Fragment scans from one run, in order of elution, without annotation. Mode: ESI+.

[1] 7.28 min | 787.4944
Very strong	787.4860
Strong	184.0719 613.4891 475.2092 339.2237 615.5000
Medium	732.4600 785.4911 770.4914 614.4899 493.2312 531.2424 769.5001 612.3676 662.3270 195.0024 501.2416 567.1265 420.7974 518.2236 321.2012 390.6541 211.9886 328.6585 413.2214 488.1554 609.3583 708.7022

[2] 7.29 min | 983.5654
Very strong	983.5615
Strong	981.5563 821.5082 819.4933 319.2253 463.2841 643.4596
Medium	351.2691 604.6938 393.2666 822.5133 965.5895 486.5511 419.2427 609.2167 826.9435 696.3345 951.8821 353.2725 279.2336 803.6406 526.2795 672.4547 855.9365 344.1018 523.7526 614.8941 283.1995

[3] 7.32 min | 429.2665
Very strong	429.2712 337.2040
Strong	301.1357 427.2406 371.2439 353.2396 406.2793 347.1475 256.8829 397.2587 281.2110 305.8517 387.2597
Medium	318.8890 396.2175 310.7204 339.2707 427.4005 238.8710 292.1514 296.8883 300.8888 310.2037 312.8477 319.2164 325.7182 385.3428 413.2991

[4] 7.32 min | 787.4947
Very strong	787.4900
Strong	449.2029 613.4968 785.4974 313.2816
Medium	321.2240 531.2466 475.2173 339.2997 415.2063 532.2689 261.2228 784.4809 458.9721 494.2304 357.1959 762.1624 769.4988 482.2160 228.9757 293.2966 354.2743 575.5073 615.5163 206.0811 455.2787 194.9968 462.6943

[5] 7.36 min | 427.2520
Very strong	427.2499
Medium	315.1264 301.1480 316.1237 337.2089
Weak	409.2270 415.9861 167.1153 306.8447 247.1584 263.1324 281.1435 366.2278 189.0171 285.1660 335.7808 333.2159 351.6993 357.2492 205.1122 302.1617 334.2173 346.1150 368.6594 262.0374 296.2406 337.7226 369.2226

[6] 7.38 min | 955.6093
Very strong	617.5174 618.5241 793.5536 601.4993
Strong	353.2732 603.4719 583.8095 680.0303 794.5549 349.1100 456.1496 889.4667 460.5303 283.1995 789.3438 254.9963 493.4088 773.5557 816.3274 913.9944 361.1463 675.3341 711.0630 575.0632 801.4790 315.1181 408.1960 484.3040

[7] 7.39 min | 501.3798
Very strong	501.3813
Medium	343.1903 418.2281 307.1659 353.1996 335.1981 325.1706 371.2169 331.2290 330.2205
Weak	418.7469 410.7319 327.7462 439.8380 302.7160 373.8056 366.6548 410.2410 494.1879 272.1318 344.2213 490.8633 395.6721 430.7148 430.3841 235.8658 271.1299 419.2558

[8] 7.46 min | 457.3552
Very strong	457.3533
Medium	454.3346 385.2677 315.1747 324.8675 383.2434 331.2290 371.2366 220.8690 296.8444 455.2645 167.0329 249.0359 355.2326 308.1302 353.2072 340.8341 267.0034 413.2794 313.2086 311.8226 351.8667 390.3141 316.9653 329.8499 275.1476 336.0845 337.2893

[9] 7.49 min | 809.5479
Very strong	337.2790 807.4990
Strong	301.2316 806.5043 353.2693 526.7037 805.5181 616.5165 420.3007 313.2836 615.5046 711.3137 478.2397
Medium	565.5185 602.4073 727.4578 414.2198 459.0404 573.1387 751.5232 228.9854 230.0187 351.1377 465.3094 513.2933 577.5314 310.2547 369.3043

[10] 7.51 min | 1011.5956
Very strong	1011.5953
Strong	831.5325 849.5452
Medium	832.5325 993.5806 375.2524 535.2889 850.5452 995.6014 655.4992 833.5481 697.3487 815.5427 673.5147
Weak	1009.5752 675.5082 713.3594 977.5748 994.5981 656.5106 551.2961 313.2764 536.3121 414.2846 696.3345 525.3077 996.6195 271.0036

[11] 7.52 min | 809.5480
Very strong	615.5089 337.2799 198.9781
Strong	279.2468 353.2775 616.5139 806.6583 721.3499 456.8169 511.3009 344.0782 806.5152 532.1158 727.9221 807.4971 424.2567 337.1722 397.6526 707.4475 547.8169 647.7255 247.2486 805.5014 250.2244 317.1924 627.4539 680.2797 433.2718

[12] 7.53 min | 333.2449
Very strong	333.2437
Strong	195.0770 331.2075 298.1638 317.1242 236.8752 242.9076
Medium	243.8922 325.2139 223.0724 152.0607 237.9950 321.1555 205.1031 235.0441 290.9106 291.1825 308.1861 168.0395 227.1659 237.1107 295.9116 294.9036 271.1652 295.1883 237.0322 249.8817

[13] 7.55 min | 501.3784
Very strong	501.3818
Strong	353.2141 219.0633 330.2089 291.0955 446.5210 336.2014 409.2657 492.3332 286.8801 293.0565 497.8080 344.1891 418.7469 331.1942 458.2896 282.9635 287.2075
Medium	271.1022 285.1768 348.0864 385.1880 337.2191 307.1579 240.9741 288.2097 355.2588 413.2214

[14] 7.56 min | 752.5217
Very strong	577.5265
Strong	283.1997 578.5299
Medium	554.4421 300.2259 591.4662 590.4741 572.4589 282.2102 265.1861 573.4603 313.2800 579.5298 589.4826 284.2010 555.4462 247.1716 312.2392 441.3006 311.2256 356.0282 272.2518 264.2014 451.1938 592.4771 346.2509 265.2511
Weak	319.2164

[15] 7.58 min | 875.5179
Very strong	629.4790 631.4962 611.4721 613.4872
Strong	857.5073 648.4964 873.5178 855.5161 614.4990 319.2296 645.4736 313.2927 353.2713 612.4740 858.5259 632.5181 647.4924 856.5026 833.4976
Medium	517.3820 646.4867 829.4619 627.4719 630.4853 320.2270 322.1866 370.2155 418.1601

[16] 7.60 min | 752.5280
Very strong	577.5259 578.5251
Strong	283.1954
Medium	590.4700 265.2483 579.5284 572.4612 318.2384 300.2257 591.4688 554.4509 573.4609 441.3004 715.3701 266.2020 536.4268 284.2054 247.1824 394.2659 438.2352 311.2188 507.4116 593.8484 281.0687 323.1921 749.7885 282.2121 313.2886

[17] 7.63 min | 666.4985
Very strong	666.4974
Medium	664.4732 622.0372 663.4161
Weak	412.2710 244.0714 448.2063 283.1887 354.2472 664.1000 585.7981 662.4254 660.7694 364.7288 426.0574 494.9250 323.1463 246.0372 251.0418 301.1653 359.1140 363.0750 426.2942 502.7556 479.8113 596.7413 285.9523 307.2245

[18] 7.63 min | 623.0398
Very strong	623.0433 540.0170
Strong	477.9982 393.9744 475.9969 558.0286 290.9402 269.9404 413.9806 331.9634
Medium	620.4785 415.9788 351.9652 289.9500 309.9542 254.9304 619.4634 455.9843 311.9577 274.9398 621.0865 267.9464 245.9395 255.0033 349.9720 247.9908 329.9742 464.2595

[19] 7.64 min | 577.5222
Very strong	577.5259 575.5209
Strong	325.2737 557.5579 295.0788 231.9369 277.2133 335.1036 338.2265 441.2964
Medium	281.1008 292.2604 307.1686 365.1185 375.1008 575.3867 442.7439 360.2746 488.8317 539.1531 574.5742 294.2034 454.7891 298.1087 316.1827 471.6915 273.0790 327.1205

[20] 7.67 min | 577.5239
Very strong	577.5202
Strong	325.2697
Medium	366.0936 433.6700 265.2597 575.3591 333.1926 333.2857 369.1981 378.2928 248.9857 478.6949 568.9800 247.2586 426.2284 279.2655 308.1965 505.3746 322.2760 328.2426 574.4117 174.0586 513.3448 570.0601 221.1533 321.2355 453.1729 521.6977

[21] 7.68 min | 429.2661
Very strong	429.2663 427.2502
Strong	317.1378 315.1196
Medium	269.1053 236.8654 338.2094 201.0516 337.2180 300.8888 344.3738 213.0014 301.1373 367.1310 264.8309 371.2956 258.9406 316.1741 299.1222 333.1111 335.1906 323.2036 336.2365 355.2253 402.0119 234.0191 292.8055 231.1124

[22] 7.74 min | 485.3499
Very strong	441.3025 442.3034
Strong	481.2926 313.3250 485.3483 299.1883 335.7340 334.2173 382.1087 314.2926 382.8442
Medium	224.0923 244.1411 465.9910 302.9046 390.9188 413.2450 422.8136 482.2778 315.1747 357.1838 466.7343 457.3076 369.1491 345.2734 481.1527 193.1231 264.1570

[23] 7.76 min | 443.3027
Very strong	441.3018
Strong	230.1250 333.1693 338.7073 166.0621 177.0909 315.1673 338.1913 259.0535 353.2072
Medium	378.1317 282.1277 353.1234 196.9690 340.0931 342.8377 380.2046 419.7520 182.9062 185.9187 359.2469 360.8314 423.2462 336.2365 440.4933 319.2050 374.2864 425.3471

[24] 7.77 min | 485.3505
Very strong	441.3050
Strong	426.7287 468.1953 450.3817
Medium	442.3039 341.2579 483.3020 196.0397 223.1390 269.1117 347.1831 353.2192 473.1185 420.8366 296.1967 359.1140 427.2859 324.8560 429.3400 303.8928 329.1556 355.2828 290.1284 351.3288 349.2529 436.7819 292.2168 307.2357

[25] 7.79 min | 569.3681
Very strong	569.3679
Medium	539.3542 465.2818
Weak	507.3220 502.3412 309.1045 508.3192 403.7392 556.2274 539.7157 270.1584 331.2639 509.3445 263.1117 406.8834 410.7372 177.0862 349.2529 482.3280 391.2161 510.1003 348.1913 239.0878 339.2238 413.2473 440.2927 467.2992 567.3145

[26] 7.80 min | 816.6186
Very strong	184.0785 798.6058
Strong	814.6201 591.5027 816.6184
Medium	799.6296 643.4646 400.2191 699.3320 815.0712 291.0955 519.2399 404.2218 672.0580 317.1218 398.2885 433.2529 592.4930 609.8305 215.0064 356.9068 645.4886 647.4796 359.2227 360.3109 451.1802 537.1272 577.5176

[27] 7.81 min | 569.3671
Very strong	569.3672
Medium	539.3600 465.2824 507.3228
Weak	509.3447 467.2964 337.1620 421.2657 275.0841 384.7299 342.2007 177.0909 404.2005 329.2366 446.3324 276.1530 281.1649 379.2139 440.7074 540.3816 307.1909 339.2120 392.8495 435.3048 469.3623 508.3427 213.9328 223.1485

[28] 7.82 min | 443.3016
Very strong	441.3024
Medium	315.1608 353.2072 165.1352 191.1439 383.2434 380.1673 182.0967 354.7544 244.9386 339.2238 397.2587 328.8319 348.2648 409.2915 439.7532 293.1984 249.9623 321.3269 359.1986
Weak	396.4079 369.1736 412.8327

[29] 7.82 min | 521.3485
Very strong	521.3453
Strong	518.3627
Medium	193.1231 519.3298 342.8731 311.1138 301.0878 370.2277 177.0940 294.0941 368.2556 357.2922 362.2495 416.8316 307.1239 353.2671 461.3652 337.1956 265.0799 376.7198 295.1883 303.0155 403.2654 502.4126 417.3393
Weak	205.0209 228.0314 296.1967

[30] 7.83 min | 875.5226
Very strong	631.5000 313.2767 629.4847 647.4879 632.5082
Strong	645.4805 857.5087 871.4891 839.4838 648.4893 547.4136 611.4703 649.4930 613.4880 646.4743 614.4905 353.2632 630.4930 319.2292 855.4962 858.5236 508.3763 840.4878 601.2650 875.5197 282.9850 335.2243
Medium	809.4807

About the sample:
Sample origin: Cyanobacteria
Instrument: microTOF LC
Preparation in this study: Crude extracts and 75% and 100% MeOH fractions after C8 chromatography; analysed by LC-MS on a microTOF LC instrument.
This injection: material: culture extract; setting: freshwater; method: microTOF LC
Dataset: Freshwater Cyanobacteria Crudes and Fractions University of Hawaii at Manoa
